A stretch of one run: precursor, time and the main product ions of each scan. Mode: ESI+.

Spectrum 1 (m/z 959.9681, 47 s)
pico 957.9703 intens. 100
pico 428.4393 intens. 30
pico 639.0286 intens. 27
pico 958.0310 intens. 26
pico 620.2144 intens. 25
pico 599.0734 intens. 20
pico 656.8778 intens. 20
pico 769.9679 intens. 16
pico 789.9919 intens. 14
pico 825.9589 intens. 13
pico 923.0172 intens. 13
pico 199.1900 intens. 12
pico 756.7387 intens. 10
pico 776.9493 intens. 10
pico 948.4135 intens. 9
pico 198.1385 intens. 8
pico 539.7338 intens. 7

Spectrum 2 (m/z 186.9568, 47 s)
pico 146.0620 intens. 100
pico 181.9472 intens. 100
pico 163.9409 intens. 54
pico 170.0585 intens. 43
pico 145.9319 intens. 38

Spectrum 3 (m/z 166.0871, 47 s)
pico 166.0871 intens. 100
pico 120.0829 intens. 62
pico 149.0659 intens. 13

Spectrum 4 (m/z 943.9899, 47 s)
pico 943.9912 intens. 100
pico 545.9453 intens. 10
pico 363.8504 intens. 7
pico 618.9768 intens. 7
pico 621.9446 intens. 5
pico 643.0029 intens. 5
pico 826.9620 intens. 5
pico 480.4956 intens. 5
pico 538.9603 intens. 3
pico 209.0777 intens. 3
pico 523.9214 intens. 3

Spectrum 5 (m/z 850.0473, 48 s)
pico 807.9976 intens. 100
pico 850.0455 intens. 35
pico 808.9963 intens. 13
pico 543.9603 intens. 9
pico 319.9337 intens. 7
pico 675.9919 intens. 7
pico 299.9297 intens. 6
pico 563.9427 intens. 5
pico 563.9744 intens. 5
pico 228.9103 intens. 5
pico 227.9201 intens. 5
pico 249.9001 intens. 4
pico 359.9510 intens. 4
pico 473.9391 intens. 4
pico 156.0766 intens. 4
pico 695.9899 intens. 4

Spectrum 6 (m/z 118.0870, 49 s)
pico 118.0838 intens. 100

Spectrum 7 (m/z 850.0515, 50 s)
pico 807.9963 intens. 100
pico 850.0409 intens. 50
pico 808.9983 intens. 33
pico 543.9591 intens. 20
pico 675.9841 intens. 19
pico 563.9619 intens. 13
pico 290.9280 intens. 12
pico 655.9557 intens. 11
pico 544.9570 intens. 9
pico 227.9225 intens. 8
pico 810.0018 intens. 8
pico 299.9264 intens. 8
pico 234.9734 intens. 7
pico 177.9953 intens. 6
pico 676.9689 intens. 6
pico 256.9605 intens. 6
pico 279.9508 intens. 6
pico 327.9901 intens. 6

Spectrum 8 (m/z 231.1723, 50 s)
pico 231.1758 intens. 100
pico 213.1206 intens. 27

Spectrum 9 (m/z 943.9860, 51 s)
pico 943.9940 intens. 100
pico 343.0805 intens. 8
pico 294.0433 intens. 8
pico 447.0448 intens. 6
pico 545.9948 intens. 6
pico 790.0004 intens. 5
pico 884.8425 intens. 4
pico 921.7927 intens. 2
pico 707.0742 intens. 2
pico 434.4871 intens. 2
pico 902.0488 intens. 2

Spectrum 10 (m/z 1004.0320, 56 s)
pico 943.9725 intens. 100
pico 944.9908 intens. 46
pico 82.9462 intens. 21
pico 83.0187 intens. 21
pico 944.0922 intens. 20
pico 946.0125 intens. 19
pico 448.0297 intens. 16
pico 192.9418 intens. 15
pico 647.9736 intens. 12
pico 637.1552 intens. 11
pico 521.6708 intens. 10
pico 395.9015 intens. 10
pico 827.8959 intens. 9
pico 717.9709 intens. 8
pico 902.9833 intens. 7
pico 873.0370 intens. 7

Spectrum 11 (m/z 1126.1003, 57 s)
pico 205.0973 intens. 100
pico 188.0685 intens. 39
pico 922.0041 intens. 17
pico 206.1013 intens. 10
pico 923.0334 intens. 5
pico 189.0744 intens. 5

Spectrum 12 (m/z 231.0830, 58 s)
pico 231.0841 intens. 100
pico 187.0759 intens. 7
pico 213.1045 intens. 6
pico 213.0187 intens. 3

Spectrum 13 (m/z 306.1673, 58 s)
pico 306.1690 intens. 100
pico 175.0737 intens. 55
pico 289.1604 intens. 38
pico 304.1044 intens. 31
pico 205.0985 intens. 30
pico 288.1742 intens. 15

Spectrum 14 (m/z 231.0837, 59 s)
pico 231.0834 intens. 100
pico 132.1046 intens. 15
pico 182.9116 intens. 5
pico 229.1487 intens. 3
pico 214.1808 intens. 2
pico 129.0482 intens. 2
pico 158.1148 intens. 1

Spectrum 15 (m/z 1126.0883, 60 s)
pico 205.0979 intens. 100
pico 188.0712 intens. 53
pico 922.0161 intens. 23
pico 206.0983 intens. 12
pico 189.0707 intens. 6
pico 322.0928 intens. 5
pico 789.9869 intens. 4

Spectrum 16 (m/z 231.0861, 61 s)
pico 213.1563 intens. 100
pico 116.0704 intens. 52

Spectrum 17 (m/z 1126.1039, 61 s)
pico 205.0971 intens. 100
pico 188.0722 intens. 69
pico 922.0071 intens. 40
pico 923.0090 intens. 16
pico 206.0965 intens. 15
pico 189.0796 intens. 7
pico 790.0000 intens. 7
pico 454.9585 intens. 4

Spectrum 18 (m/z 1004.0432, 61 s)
pico 943.9893 intens. 100
pico 945.0057 intens. 32
pico 564.0110 intens. 12
pico 544.8311 intens. 10
pico 414.2635 intens. 9
pico 821.0604 intens. 8
pico 157.0871 intens. 7
pico 937.2085 intens. 6
pico 169.1713 intens. 6
pico 527.9142 intens. 6
pico 945.2994 intens. 5
pico 926.1932 intens. 4
pico 891.5947 intens. 4
pico 930.2473 intens. 4

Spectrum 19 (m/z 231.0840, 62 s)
pico 231.0819 intens. 100
pico 156.1220 intens. 8
pico 176.9869 intens. 7
pico 184.1057 intens. 6
pico 229.1494 intens. 5

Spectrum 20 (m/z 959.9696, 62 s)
pico 959.9613 intens. 100
pico 957.9900 intens. 53
pico 448.4581 intens. 29
pico 681.2012 intens. 28
pico 283.9138 intens. 26
pico 601.9439 intens. 24
pico 715.9947 intens. 19
pico 286.1793 intens. 19
pico 638.0283 intens. 19
pico 550.9267 intens. 18
pico 431.9434 intens. 17
pico 480.9199 intens. 16
pico 722.9224 intens. 16
pico 843.8203 intens. 16
pico 268.9684 intens. 14
pico 907.0546 intens. 14
pico 249.0580 intens. 12
pico 825.9460 intens. 12

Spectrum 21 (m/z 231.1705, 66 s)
pico 231.1671 intens. 100
pico 212.9633 intens. 16
pico 86.0928 intens. 12
pico 186.8465 intens. 5
pico 136.0788 intens. 4

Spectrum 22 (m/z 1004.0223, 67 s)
pico 943.9971 intens. 100
pico 944.9926 intens. 26
pico 945.0482 intens. 12
pico 922.0178 intens. 11
pico 237.9630 intens. 6
pico 621.9253 intens. 6
pico 832.0045 intens. 5
pico 748.1343 intens. 5
pico 562.0901 intens. 5
pico 883.9995 intens. 5
pico 448.9361 intens. 5
pico 569.8819 intens. 5
pico 901.9958 intens. 4

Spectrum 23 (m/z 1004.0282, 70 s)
pico 943.9955 intens. 100
pico 945.0030 intens. 20
pico 945.4860 intens. 10
pico 565.9688 intens. 9
pico 311.1718 intens. 7
pico 257.1424 intens. 7
pico 84.0782 intens. 7
pico 944.0783 intens. 7
pico 339.0059 intens. 6
pico 316.7953 intens. 6
pico 789.7917 intens. 5
pico 594.0370 intens. 5
pico 296.8695 intens. 5
pico 858.1132 intens. 5
pico 306.8542 intens. 5
pico 845.0826 intens. 4
pico 606.0267 intens. 4

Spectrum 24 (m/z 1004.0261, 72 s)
pico 943.9976 intens. 100
pico 945.0046 intens. 34
pico 945.9955 intens. 7
pico 565.9708 intens. 7
pico 684.9908 intens. 6
pico 629.9167 intens. 5
pico 735.9108 intens. 4
pico 942.1992 intens. 4
pico 474.9953 intens. 4

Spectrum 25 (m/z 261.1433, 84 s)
pico 132.1003 intens. 100
pico 215.1377 intens. 100
pico 245.0991 intens. 94
pico 133.1086 intens. 69
pico 171.1078 intens. 36

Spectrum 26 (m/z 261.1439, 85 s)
pico 132.1038 intens. 100
pico 244.1223 intens. 74
pico 134.1021 intens. 59
pico 142.0455 intens. 59
pico 170.1189 intens. 59
pico 176.0576 intens. 34
pico 219.0876 intens. 34

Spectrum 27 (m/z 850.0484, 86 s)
pico 808.0052 intens. 100
pico 850.0416 intens. 42
pico 808.9987 intens. 18
pico 675.9868 intens. 16
pico 695.9871 intens. 7
pico 563.9710 intens. 6
pico 543.9651 intens. 6
pico 319.9368 intens. 5
pico 431.9661 intens. 4

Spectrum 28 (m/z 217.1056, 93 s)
pico 217.1042 intens. 100
pico 147.9590 intens. 11
pico 176.0882 intens. 10

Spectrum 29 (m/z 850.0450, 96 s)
pico 807.9991 intens. 100
pico 850.0518 intens. 50
pico 808.9999 intens. 20
pico 431.9465 intens. 11
pico 675.9948 intens. 9
pico 319.9325 intens. 8
pico 543.9609 intens. 8
pico 810.0204 intens. 6
pico 563.9485 intens. 5
pico 432.9621 intens. 5
pico 225.9322 intens. 5
pico 695.9821 intens. 5
pico 429.9570 intens. 5
pico 676.9982 intens. 4
pico 250.9160 intens. 4
pico 583.9761 intens. 4

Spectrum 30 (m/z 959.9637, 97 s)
pico 959.9586 intens. 100
pico 957.9980 intens. 76
pico 763.9395 intens. 20
pico 789.9985 intens. 17
pico 260.9389 intens. 17
pico 277.0788 intens. 16
pico 565.9604 intens. 16
pico 401.9755 intens. 14
pico 531.6738 intens. 13
pico 747.8722 intens. 12
pico 542.6692 intens. 11
pico 488.9227 intens. 9
pico 636.0105 intens. 8
pico 923.2761 intens. 8
pico 443.9941 intens. 7
pico 825.9769 intens. 6
pico 279.1741 intens. 6

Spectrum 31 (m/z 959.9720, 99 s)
pico 959.9634 intens. 100
pico 957.9919 intens. 74
pico 424.4846 intens. 27
pico 825.9829 intens. 26
pico 632.7050 intens. 24
pico 727.7388 intens. 22
pico 619.3783 intens. 20
pico 681.9073 intens. 18
pico 311.2701 intens. 17
pico 895.8301 intens. 16
pico 902.9833 intens. 16
pico 757.0513 intens. 14
pico 601.9227 intens. 13
pico 814.9011 intens. 13
pico 729.2569 intens. 11
pico 338.8962 intens. 10
pico 902.0032 intens. 9
pico 873.0304 intens. 9

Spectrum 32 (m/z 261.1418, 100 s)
pico 261.1416 intens. 100
pico 132.0989 intens. 16
pico 198.1140 intens. 14
pico 246.1143 intens. 8
pico 133.1055 intens. 4
pico 215.0921 intens. 4
pico 245.1361 intens. 4
pico 244.1197 intens. 3

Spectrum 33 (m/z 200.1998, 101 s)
pico 183.0895 intens. 100
pico 90.9468 intens. 94
pico 176.9742 intens. 66
pico 135.0784 intens. 60

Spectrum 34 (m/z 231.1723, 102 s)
pico 231.1707 intens. 100
pico 133.1077 intens. 4
pico 116.0715 intens. 4
pico 186.1721 intens. 4
pico 212.9519 intens. 4
pico 213.1519 intens. 3
pico 132.1031 intens. 1

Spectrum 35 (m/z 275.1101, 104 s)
pico 275.1106 intens. 100
pico 217.0983 intens. 20
pico 239.1359 intens. 13
pico 194.0807 intens. 9
pico 259.1074 intens. 6
pico 183.0360 intens. 6
pico 159.0926 intens. 6
pico 258.0796 intens. 6
pico 260.1133 intens. 6
pico 258.1320 intens. 5

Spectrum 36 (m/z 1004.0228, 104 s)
pico 943.9838 intens. 100
pico 944.9800 intens. 32
pico 944.0513 intens. 15
pico 1001.2858 intens. 11
pico 688.5825 intens. 10
pico 923.0223 intens. 9
pico 834.3255 intens. 7
pico 307.2164 intens. 5
pico 704.8335 intens. 5
pico 771.1296 intens. 5
pico 921.9629 intens. 5
pico 909.1469 intens. 5
pico 563.9737 intens. 4

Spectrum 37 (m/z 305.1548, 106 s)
pico 289.2569 intens. 100
pico 246.0733 intens. 87
pico 282.9104 intens. 68
pico 189.1240 intens. 52
pico 242.2131 intens. 17

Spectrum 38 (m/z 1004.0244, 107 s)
pico 943.9965 intens. 100
pico 945.0031 intens. 30
pico 946.9881 intens. 9
pico 284.9745 intens. 9
pico 84.9125 intens. 9
pico 83.0195 intens. 8
pico 717.9552 intens. 8
pico 867.9282 intens. 8
pico 665.5060 intens. 7
pico 167.9878 intens. 7
pico 229.1499 intens. 7
pico 468.8906 intens. 7
pico 417.0338 intens. 6
pico 789.9959 intens. 6
pico 343.0223 intens. 6
pico 509.9102 intens. 5
pico 791.0021 intens. 4
pico 239.1176 intens. 4

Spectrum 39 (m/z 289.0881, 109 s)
pico 289.0894 intens. 100
pico 171.1099 intens. 14
pico 272.1428 intens. 9
pico 144.1039 intens. 9
pico 187.1017 intens. 8

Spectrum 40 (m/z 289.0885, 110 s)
pico 289.0887 intens. 100
pico 85.1011 intens. 31
pico 159.0262 intens. 27
pico 165.1258 intens. 19
pico 248.9977 intens. 19

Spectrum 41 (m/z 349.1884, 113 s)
pico 303.1859 intens. 100
pico 305.0836 intens. 100
pico 301.2033 intens. 77
pico 135.8950 intens. 70
pico 151.0973 intens. 70
pico 312.2358 intens. 66
pico 327.1611 intens. 63
pico 328.1571 intens. 59
pico 257.0753 intens. 51
pico 313.0717 intens. 49
pico 219.0762 intens. 41
pico 308.2346 intens. 35

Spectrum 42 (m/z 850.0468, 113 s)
pico 807.9978 intens. 100
pico 850.0544 intens. 39
pico 809.0185 intens. 17
pico 675.9828 intens. 12
pico 543.9584 intens. 9
pico 563.9564 intens. 8
pico 655.9757 intens. 8
pico 451.9531 intens. 6
pico 276.9737 intens. 5
pico 299.9277 intens. 5
pico 810.0126 intens. 5
pico 583.9805 intens. 5
pico 318.9461 intens. 4

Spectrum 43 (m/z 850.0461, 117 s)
pico 807.9962 intens. 100
pico 850.0476 intens. 42
pico 808.9955 intens. 18
pico 675.9950 intens. 9
pico 676.9693 intens. 7
pico 411.9455 intens. 7
pico 319.9345 intens. 6
pico 299.9184 intens. 5
pico 543.9615 intens. 5
pico 173.9987 intens. 5
pico 563.9705 intens. 4

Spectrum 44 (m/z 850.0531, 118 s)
pico 808.0003 intens. 100
pico 850.0444 intens. 58
pico 809.0126 intens. 17
pico 675.9763 intens. 14
pico 563.9584 intens. 11
pico 319.9383 intens. 7
pico 810.0007 intens. 5
pico 226.9141 intens. 4
pico 451.9668 intens. 4

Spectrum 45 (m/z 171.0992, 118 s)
pico 171.0968 intens. 100
pico 143.9939 intens. 15
pico 166.9836 intens. 10
pico 84.9577 intens. 9
pico 150.0116 intens. 6
pico 157.0019 intens. 3

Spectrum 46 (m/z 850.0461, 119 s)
pico 807.9987 intens. 100
pico 850.0380 intens. 41
pico 808.9952 intens. 27
pico 675.9744 intens. 10
pico 431.9481 intens. 9
pico 563.9576 intens. 7
pico 655.9843 intens. 5
pico 248.9169 intens. 5
pico 324.9236 intens. 4
pico 543.9860 intens. 4

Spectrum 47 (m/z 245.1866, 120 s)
pico 245.1828 intens. 100
pico 201.1169 intens. 29
pico 180.9638 intens. 19
pico 135.1161 intens. 17
pico 226.1490 intens. 16
pico 86.0932 intens. 13
pico 227.0391 intens. 6

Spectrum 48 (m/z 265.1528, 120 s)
pico 265.1511 intens. 100
pico 207.0583 intens. 54
pico 125.9875 intens. 26
pico 151.0444 intens. 25
pico 120.0743 intens. 24
pico 246.0664 intens. 21
pico 163.0699 intens. 16

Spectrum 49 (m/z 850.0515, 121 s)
pico 808.0019 intens. 100
pico 850.0614 intens. 31
pico 809.0077 intens. 23
pico 236.9600 intens. 9
pico 675.9965 intens. 9
pico 247.9388 intens. 7
pico 552.0099 intens. 6
pico 563.9598 intens. 6
pico 523.9541 intens. 6
pico 471.9720 intens. 5
pico 320.9250 intens. 5
pico 173.9905 intens. 5
pico 215.9718 intens. 5
pico 341.8968 intens. 5
pico 248.9101 intens. 5
pico 182.9788 intens. 5
pico 451.9782 intens. 5
pico 675.8640 intens. 5

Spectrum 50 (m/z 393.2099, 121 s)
pico 393.2099 intens. 100
pico 114.1389 intens. 10
pico 259.0094 intens. 7
pico 391.3539 intens. 6
pico 329.1731 intens. 6
pico 279.1164 intens. 6
pico 303.0937 intens. 6
pico 163.0600 intens. 6
pico 328.1656 intens. 6
pico 330.0468 intens. 6
pico 359.0464 intens. 5
pico 149.0226 intens. 5
pico 113.1339 intens. 5
pico 303.1830 intens. 5
pico 319.2334 intens. 5
pico 279.1680 intens. 4
pico 285.1737 intens. 3
pico 363.3052 intens. 3

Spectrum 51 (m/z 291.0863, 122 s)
pico 291.0828 intens. 100
pico 139.0416 intens. 38
pico 165.0558 intens. 21
pico 140.0407 intens. 17
pico 243.1259 intens. 15
pico 105.0319 intens. 14
pico 289.1379 intens. 14
pico 262.0284 intens. 13
pico 123.0463 intens. 13
pico 176.0572 intens. 12
pico 288.1489 intens. 11
pico 228.1125 intens. 8
pico 273.1434 intens. 8

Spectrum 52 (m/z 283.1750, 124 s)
pico 283.1754 intens. 100
pico 133.0844 intens. 33
pico 84.0424 intens. 19
pico 223.0925 intens. 19
pico 153.1223 intens. 18
pico 195.1219 intens. 17
pico 265.2577 intens. 17
pico 243.2330 intens. 16
pico 221.1416 intens. 14
pico 264.1803 intens. 13
pico 241.0383 intens. 11
pico 185.1477 intens. 11
pico 264.2513 intens. 11
pico 241.0058 intens. 11
pico 197.1281 intens. 10
pico 177.1109 intens. 10
pico 269.9763 intens. 10
pico 175.1107 intens. 9

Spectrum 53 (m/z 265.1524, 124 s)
pico 156.0731 intens. 100
pico 237.0919 intens. 87
pico 263.1964 intens. 84
pico 187.1162 intens. 82
pico 241.9748 intens. 79
pico 173.0998 intens. 66
pico 77.0411 intens. 49
pico 259.1253 intens. 31
pico 120.0790 intens. 21

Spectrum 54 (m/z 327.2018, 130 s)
pico 327.1969 intens. 100
pico 133.0836 intens. 24
pico 195.1245 intens. 18
pico 183.1062 intens. 18
pico 163.1123 intens. 16
pico 177.1131 intens. 16
pico 245.2251 intens. 15
pico 107.0907 intens. 15
pico 283.1775 intens. 15
pico 107.0742 intens. 15
pico 89.0568 intens. 14
pico 170.1200 intens. 14
pico 268.0597 intens. 11
pico 268.1190 intens. 11
pico 303.1843 intens. 11
pico 325.1821 intens. 10
pico 222.1412 intens. 8
pico 265.1212 intens. 8

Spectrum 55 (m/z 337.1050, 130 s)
pico 151.0933 intens. 100
pico 319.2847 intens. 64
pico 219.2192 intens. 61
pico 188.0697 intens. 58
pico 261.1623 intens. 53
pico 177.0506 intens. 51
pico 154.0450 intens. 49
pico 317.2003 intens. 45
pico 168.0564 intens. 39
pico 335.1612 intens. 36
pico 296.2032 intens. 34
pico 319.1360 intens. 29

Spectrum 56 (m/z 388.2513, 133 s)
pico 371.2257 intens. 100
pico 134.0861 intens. 17
pico 388.2560 intens. 17
pico 313.0809 intens. 15
pico 199.1447 intens. 15
pico 386.1716 intens. 15
pico 133.0886 intens. 14
pico 177.1048 intens. 14
pico 158.0922 intens. 13
pico 221.1393 intens. 13
pico 329.2015 intens. 13
pico 288.9905 intens. 12
pico 354.2156 intens. 12
pico 283.1697 intens. 11
pico 111.0496 intens. 11
pico 309.1468 intens. 11
pico 265.1672 intens. 10
pico 149.0208 intens. 9

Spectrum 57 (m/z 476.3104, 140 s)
pico 459.2770 intens. 100
pico 177.1155 intens. 52
pico 476.3047 intens. 41
pico 356.0569 intens. 24
pico 103.0325 intens. 22
pico 339.2043 intens. 22
pico 285.1024 intens. 19
pico 107.0682 intens. 19
pico 474.2281 intens. 19
pico 324.1692 intens. 18
pico 189.0868 intens. 18
pico 232.0605 intens. 18
pico 249.1465 intens. 16
pico 460.2838 intens. 16
pico 430.1928 intens. 16
pico 178.1150 intens. 15
pico 228.0974 intens. 15
pico 474.2581 intens. 15

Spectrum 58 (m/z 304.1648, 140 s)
pico 287.1469 intens. 100
pico 205.0964 intens. 57
pico 118.0634 intens. 38
pico 130.0636 intens. 37
pico 285.1320 intens. 35
pico 229.0111 intens. 34
pico 159.0919 intens. 32
pico 188.0556 intens. 32
pico 122.1120 intens. 30
pico 300.1798 intens. 27
pico 107.0697 intens. 24
pico 244.1314 intens. 23
pico 288.1736 intens. 21
pico 267.0654 intens. 20
pico 242.0863 intens. 17
pico 271.0960 intens. 17
pico 285.2419 intens. 16

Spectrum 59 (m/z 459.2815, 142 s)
pico 177.1119 intens. 100
pico 133.0898 intens. 77
pico 112.1230 intens. 48
pico 293.1700 intens. 43
pico 433.1507 intens. 42
pico 397.3070 intens. 39
pico 441.2666 intens. 39
pico 173.1230 intens. 37
pico 219.0158 intens. 35
pico 251.1225 intens. 35
pico 269.1307 intens. 35
pico 313.0718 intens. 34
pico 457.2908 intens. 34
pico 283.1725 intens. 33
pico 415.2583 intens. 33
pico 222.0270 intens. 33
pico 442.2366 intens. 31
pico 176.0827 intens. 29

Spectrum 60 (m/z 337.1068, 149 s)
pico 337.1061 intens. 100
pico 129.1026 intens. 39
pico 185.1261 intens. 33
pico 293.1951 intens. 29
pico 166.0851 intens. 22
pico 335.1950 intens. 20
pico 215.0988 intens. 20
pico 335.1134 intens. 16
pico 133.0818 intens. 15
pico 290.2180 intens. 14
pico 331.2172 intens. 11
pico 322.8620 intens. 5

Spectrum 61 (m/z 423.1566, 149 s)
pico 421.1626 intens. 100
pico 277.1016 intens. 28
pico 233.0746 intens. 22
pico 401.1832 intens. 17
pico 247.1452 intens. 15
pico 172.1469 intens. 14
pico 341.2560 intens. 14
pico 364.1664 intens. 11
pico 245.1163 intens. 10
pico 280.1721 intens. 10
pico 336.2160 intens. 10
pico 265.1339 intens. 9
pico 363.1548 intens. 9
pico 303.1870 intens. 8
pico 376.0272 intens. 7

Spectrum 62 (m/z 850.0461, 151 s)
pico 808.0028 intens. 100
pico 850.0441 intens. 39
pico 809.0086 intens. 24
pico 675.9713 intens. 11
pico 655.9670 intens. 9
pico 676.0125 intens. 8
pico 563.9672 intens. 7
pico 319.9338 intens. 7
pico 543.9584 intens. 7
pico 359.9449 intens. 7
pico 236.9641 intens. 7
pico 696.0043 intens. 6
pico 635.9637 intens. 5
pico 320.9160 intens. 4

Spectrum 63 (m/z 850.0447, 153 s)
pico 808.0060 intens. 100
pico 850.0536 intens. 28
pico 808.9995 intens. 27
pico 228.9144 intens. 10
pico 675.9872 intens. 8
pico 451.9514 intens. 8
pico 563.9691 intens. 7
pico 246.9187 intens. 7
pico 357.9451 intens. 6
pico 655.9772 intens. 5
pico 175.9947 intens. 5
pico 299.9229 intens. 4
pico 471.9731 intens. 4

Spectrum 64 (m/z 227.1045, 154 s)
pico 227.1071 intens. 100
pico 209.1980 intens. 87
pico 183.0755 intens. 53
pico 215.0558 intens. 52
pico 135.1181 intens. 38
pico 191.1493 intens. 13

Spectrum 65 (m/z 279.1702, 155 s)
pico 279.1661 intens. 100
pico 120.0795 intens. 43
pico 233.1674 intens. 15
pico 131.0471 intens. 15
pico 277.2157 intens. 14
pico 203.0820 intens. 12
pico 121.0838 intens. 11
pico 86.1014 intens. 11
pico 233.1266 intens. 10
pico 151.0282 intens. 9
pico 262.1603 intens. 7
pico 151.0622 intens. 4
pico 161.0560 intens. 4
pico 263.2338 intens. 3
pico 275.1537 intens. 2

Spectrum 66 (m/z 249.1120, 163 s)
pico 249.1145 intens. 100
pico 159.0778 intens. 14
pico 122.0561 intens. 14
pico 173.0868 intens. 12
pico 170.0741 intens. 10
pico 205.0768 intens. 8
pico 234.0822 intens. 8
pico 190.0612 intens. 7

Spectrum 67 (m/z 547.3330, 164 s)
pico 547.3250 intens. 100
pico 133.0854 intens. 92
pico 545.1995 intens. 30
pico 185.1645 intens. 22
pico 341.1810 intens. 17
pico 166.9389 intens. 15
pico 318.1854 intens. 15
pico 89.0653 intens. 15
pico 253.1504 intens. 14
pico 309.2026 intens. 14
pico 328.0848 intens. 13
pico 429.2383 intens. 13
pico 249.1158 intens. 12
pico 415.2629 intens. 12
pico 509.3065 intens. 12
pico 177.1207 intens. 11
pico 472.1228 intens. 11
pico 337.0965 intens. 11

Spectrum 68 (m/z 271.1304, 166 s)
pico 271.1307 intens. 100
pico 233.0760 intens. 44
pico 227.1182 intens. 23
pico 181.1552 intens. 22
pico 177.1085 intens. 21
pico 190.0556 intens. 20
pico 171.1379 intens. 20
pico 189.0485 intens. 18
pico 217.1985 intens. 18
pico 249.1084 intens. 16
pico 226.2162 intens. 16
pico 219.0046 intens. 15
pico 251.0804 intens. 14
pico 254.2230 intens. 13
pico 207.0510 intens. 12
pico 261.0709 intens. 10
pico 191.0506 intens. 9
pico 269.2574 intens. 9

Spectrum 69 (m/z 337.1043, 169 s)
pico 337.1034 intens. 100
pico 89.0581 intens. 13
pico 235.1292 intens. 10
pico 312.2404 intens. 10
pico 227.1345 intens. 9
pico 166.0743 intens. 9
pico 279.1486 intens. 9
pico 207.0607 intens. 8
pico 317.1609 intens. 8
pico 84.0783 intens. 7
pico 319.1624 intens. 7
pico 213.1599 intens. 6
pico 329.1979 intens. 6
pico 271.0524 intens. 6
pico 319.2761 intens. 6
pico 295.1111 intens. 6
pico 335.1378 intens. 6
pico 335.2234 intens. 6

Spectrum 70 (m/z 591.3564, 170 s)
pico 591.3647 intens. 100
pico 177.1060 intens. 28
pico 133.0874 intens. 27
pico 155.1159 intens. 20
pico 283.1750 intens. 20
pico 89.0605 intens. 20
pico 178.1135 intens. 18
pico 353.2194 intens. 16
pico 236.0915 intens. 16
pico 243.1426 intens. 15
pico 554.9229 intens. 15
pico 504.3115 intens. 14
pico 459.2776 intens. 14
pico 257.1214 intens. 13
pico 573.3513 intens. 13
pico 303.0919 intens. 12
pico 359.0514 intens. 12
pico 570.3340 intens. 11

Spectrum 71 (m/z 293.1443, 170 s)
pico 293.1483 intens. 100
pico 233.0702 intens. 69
pico 277.0944 intens. 66
pico 189.0556 intens. 46
pico 291.1256 intens. 45
pico 291.1953 intens. 43
pico 253.0863 intens. 40
pico 251.0767 intens. 38
pico 218.0991 intens. 30
pico 213.0809 intens. 29
pico 234.0731 intens. 28
pico 255.0712 intens. 27
pico 207.0572 intens. 26
pico 160.0623 intens. 24
pico 210.0569 intens. 22
pico 291.1646 intens. 22
pico 217.0620 intens. 21
pico 270.0230 intens. 18

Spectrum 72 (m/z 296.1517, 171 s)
pico 273.1270 intens. 100
pico 255.0249 intens. 89
pico 255.2277 intens. 89
pico 177.1117 intens. 80
pico 253.0789 intens. 77
pico 296.1539 intens. 74
pico 133.0906 intens. 73
pico 139.1104 intens. 73
pico 283.1777 intens. 64
pico 238.2274 intens. 60
pico 178.1132 intens. 53
pico 131.0690 intens. 51
pico 252.9704 intens. 49
pico 98.9757 intens. 40
pico 96.0910 intens. 21

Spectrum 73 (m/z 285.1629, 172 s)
pico 243.2308 intens. 100
pico 95.0834 intens. 56
pico 263.0148 intens. 37
pico 121.0844 intens. 34
pico 163.1405 intens. 34
pico 221.1524 intens. 31
pico 283.1521 intens. 31
pico 111.1174 intens. 27
pico 283.0877 intens. 27
pico 263.8930 intens. 26
pico 244.2341 intens. 26
pico 197.1095 intens. 24
pico 279.9677 intens. 24
pico 169.1118 intens. 23
pico 129.0821 intens. 21
pico 136.0552 intens. 8
pico 239.2386 intens. 7

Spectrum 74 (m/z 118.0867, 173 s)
pico 118.0848 intens. 100
pico 116.9776 intens. 14
pico 118.0597 intens. 14

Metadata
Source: Homo sapiens
Acquired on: maXis
Preparation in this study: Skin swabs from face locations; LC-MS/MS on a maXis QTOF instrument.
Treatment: Colgate facial cleanser
Material: facial skin swab
Time: day 14, 0 hours after use
Title: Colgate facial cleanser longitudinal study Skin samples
